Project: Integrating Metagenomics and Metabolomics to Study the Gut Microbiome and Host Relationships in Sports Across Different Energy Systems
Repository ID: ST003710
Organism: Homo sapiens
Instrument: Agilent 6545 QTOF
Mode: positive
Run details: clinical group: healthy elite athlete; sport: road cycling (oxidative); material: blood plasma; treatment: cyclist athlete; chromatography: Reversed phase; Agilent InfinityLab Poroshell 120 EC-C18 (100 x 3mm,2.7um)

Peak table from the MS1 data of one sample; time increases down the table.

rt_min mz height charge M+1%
8.10 250.178 5.7e3 - -
8.10 340.249 3.9e3 - -
8.12 665.246 1.6e3 1 41
8.14 583.256 1.9e3 - -
8.14 119.087 1.3e3 - -
8.15 389.233 3.8e3 - -
8.15 195.102 1.7e3 - -
8.17 225.043 4.1e3 - -
8.18 279.094 5.8e3 - -
8.18 223.064 2.5e3 - -
8.18 514.340 1.7e3 - -
8.22 77.039 4.2e3 - -
8.22 340.248 2.1e3 - -
8.22 122.054 1.3e3 - -
8.25 330.265 2.9e3 - -
8.25 616.251 2.7e3 - -
8.25 260.170 1.4e3 - -
8.28 225.197 2.4e3 - -
8.28 718.280 1.5e3 - -
8.30 601.266 2.6e3 - -
8.30 299.140 1.9e3 - -
8.30 251.183 1.5e3 - -
8.32 289.217 4.6e3 - -
8.32 430.317 1.9e3 1 35
8.32 107.085 1.3e3 - -
8.33 416.317 5.6e3 1 41
8.35 599.250 4.0e3 1 36
8.37 616.252 2.9e3 - -
8.37 617.259 2.6e3 1 35
8.38 260.168 2.6e3 - -
8.40 106.942 1.7e3 - -
8.43 249.222 3.9e3 1 21
8.45 233.118 3.0e3 - -
8.45 305.046 2.8e3 - -
8.45 273.110 2.7e3 - -
8.45 149.059 1.7e3 - -
8.45 321.091 1.5e3 - -
8.53 342.264 6.0e3 1 13
8.53 365.279 3.4e3 - -
8.53 981.502 3.1e3 3 114
